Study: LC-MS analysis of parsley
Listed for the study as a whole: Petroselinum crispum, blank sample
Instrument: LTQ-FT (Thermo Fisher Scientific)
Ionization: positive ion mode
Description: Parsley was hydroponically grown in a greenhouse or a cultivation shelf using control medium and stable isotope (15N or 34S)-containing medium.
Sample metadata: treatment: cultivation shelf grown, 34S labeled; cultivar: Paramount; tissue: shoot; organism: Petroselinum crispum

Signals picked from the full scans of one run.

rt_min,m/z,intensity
5.01,614.3253,3.7e4
9.35,614.3456,6.1e4
9.43,241.9990,9.0e4
9.46,552.9122,7.5e4
9.46,502.6489,5.0e4
9.54,502.6255,1.0e5
9.54,502.6336,9.2e4
9.54,266.0169,8.9e4
9.54,789.8277,8.5e4
9.54,394.9288,6.3e4
9.54,425.9521,6.2e4
9.54,243.9968,4.6e4
9.57,789.8421,8.4e4
9.57,424.9550,7.8e4
9.57,368.5977,4.6e4
9.59,554.9118,3.7e4
9.62,394.9344,7.3e4
9.62,467.9259,5.3e4
9.62,1122.7740,4.6e4
9.62,844.0868,3.7e4
9.62,747.8645,3.7e4
9.64,502.6562,1.1e5
9.64,368.6170,4.6e4
9.64,582.8936,4.3e4
9.64,519.9626,4.2e4
9.67,502.6604,1.3e5
9.67,789.8789,1.1e5
9.67,395.9596,4.7e4
9.67,282.9904,3.9e4
9.67,540.9327,3.8e4
9.69,537.9348,7.8e4
9.69,197.0407,7.4e4
9.69,151.0346,4.9e4
9.69,538.9356,4.5e4
9.69,448.2596,4.0e4
9.72,267.0129,1.4e5
9.72,425.9521,1.2e5
9.72,257.9771,1.1e5
9.72,789.8600,1.1e5
9.72,192.0610,8.8e4
9.72,539.9311,5.4e4
9.72,655.8616,4.0e4
9.72,516.8492,3.7e4
9.74,654.8606,5.3e4
9.74,516.7251,4.2e4
9.74,610.8879,3.9e4
9.74,697.8857,3.8e4
9.77,789.8284,1.3e5
9.77,394.9227,1.0e5
9.77,460.7417,7.9e4
9.77,480.7056,5.4e4
9.77,151.0348,5.2e4
9.77,378.9956,4.1e4
9.79,424.9553,9.8e4
9.79,425.3014,8.7e4
9.79,368.5950,8.1e4
9.79,467.9269,8.0e4
9.79,243.9971,6.6e4
9.79,640.8802,6.3e4
9.79,218.9837,5.6e4
9.79,747.8649,5.4e4
9.82,519.7122,8.0e4
9.82,448.5393,5.7e4
9.82,641.8816,5.5e4
9.82,151.0351,5.4e4
9.82,552.8607,5.1e4
9.82,577.9140,5.0e4
9.82,327.9850,4.9e4
9.82,480.8125,4.2e4
9.82,482.2093,3.9e4
9.82,481.5637,3.9e4
9.82,569.8890,3.8e4
9.82,612.8864,3.7e4
9.82,327.6353,3.7e4
9.84,439.9320,1.2e5
9.84,425.9522,1.1e5
9.84,839.1634,9.3e4
9.84,966.1212,8.9e4
9.84,638.8834,8.1e4
9.84,751.7727,7.1e4
9.84,671.9634,6.7e4
9.84,425.3118,5.9e4
9.84,394.9731,5.5e4
9.84,450.2237,4.9e4
9.84,963.5335,4.9e4
9.84,540.8819,4.5e4
9.84,218.9827,4.3e4
9.84,958.3988,4.0e4
9.87,266.0162,1.4e5
9.87,841.1255,1.3e5
9.87,846.0716,1.1e5
9.87,394.9307,1.0e5
9.87,520.4642,9.9e4
9.87,560.7584,9.7e4
9.87,921.4691,9.3e4
9.87,425.3069,8.0e4
9.87,517.3452,7.7e4
9.87,368.6023,7.4e4
9.87,518.9624,6.5e4
9.87,460.7491,6.2e4
9.87,639.8835,6.2e4
9.87,960.9589,5.8e4
9.87,522.2276,5.4e4
9.87,517.2212,5.3e4
9.87,668.8926,4.5e4
9.87,539.9314,4.4e4
9.87,521.0925,4.2e4
9.87,515.8610,3.9e4
9.87,516.8499,3.9e4
9.87,234.9600,3.8e4
9.87,556.8582,3.7e4
9.89,192.0617,1.3e5
9.89,502.6404,1.1e5
9.89,520.3388,9.3e4
9.89,674.4834,9.1e4
9.89,840.1431,6.4e4
9.89,553.9123,5.6e4
9.89,562.5123,4.9e4
9.89,281.9939,4.9e4
9.89,616.8486,4.2e4
9.89,327.6253,4.0e4
9.89,563.2457,3.7e4
9.92,1348.9172,9.9e4
9.92,483.0727,9.3e4
9.92,1353.9961,8.6e4
9.92,1343.8789,8.6e4
9.92,480.4913,8.4e4
9.92,368.5899,8.3e4
9.92,197.0399,6.4e4
9.92,837.2101,5.8e4
9.92,213.0175,5.0e4
9.92,559.8857,4.8e4
9.92,564.1295,4.7e4
9.92,844.0855,4.6e4
9.95,502.6152,1.3e5
9.95,789.8247,1.1e5
9.95,562.0728,1.1e5
9.95,518.8376,9.2e4
9.95,921.4524,7.7e4
9.95,394.9733,7.3e4
9.95,597.8846,6.5e4
9.95,394.9178,6.4e4
9.95,1129.4071,6.2e4
9.95,957.1233,6.1e4
9.95,745.5397,4.8e4
9.95,410.9507,4.6e4
9.95,400.9385,4.3e4
9.95,559.0152,4.2e4
9.95,670.8377,3.7e4
9.97,612.6465,1.4e5
9.97,677.0224,1.3e5
9.97,1125.8715,1.3e5
9.97,520.7153,1.2e5
9.97,481.1343,1.2e5
9.97,518.4636,1.0e5
9.97,516.9734,9.5e4
9.97,482.1015,9.4e4
9.97,615.7930,7.8e4
9.97,517.9660,7.8e4
9.97,518.3393,7.2e4
9.97,845.0778,6.7e4
9.97,450.5057,6.5e4
9.97,479.8505,6.4e4
9.97,1118.8684,6.1e4
9.97,611.6047,5.8e4
9.97,750.9880,5.7e4
9.97,520.9669,5.6e4
9.97,565.6079,5.0e4
9.97,480.1709,5.0e4
9.97,609.5321,4.9e4
9.97,450.7879,4.9e4
9.97,371.9570,4.7e4
9.97,469.9244,4.4e4
9.97,559.4503,4.3e4
9.97,481.9937,3.9e4
9.97,614.3852,3.8e4
10.00,192.0620,1.2e5
10.00,266.0167,1.1e5
10.00,847.0678,1.1e5
10.00,394.9268,1.0e5
10.00,481.7787,9.8e4
10.00,613.6917,9.7e4
10.00,519.5871,8.4e4
10.00,368.5984,8.3e4
10.00,296.9703,7.2e4
10.00,518.0903,7.0e4
10.00,561.6339,6.9e4
10.00,610.5667,6.6e4
10.00,516.7261,6.2e4
10.00,208.0393,6.0e4
10.00,213.0182,6.0e4
10.00,564.7202,6.0e4
10.00,243.0003,5.7e4
10.00,611.9518,5.4e4
10.00,638.8838,5.3e4
10.00,516.2315,5.0e4
10.00,502.6471,4.8e4
10.00,448.2600,4.7e4
10.00,670.7104,4.5e4
10.00,581.9077,4.1e4
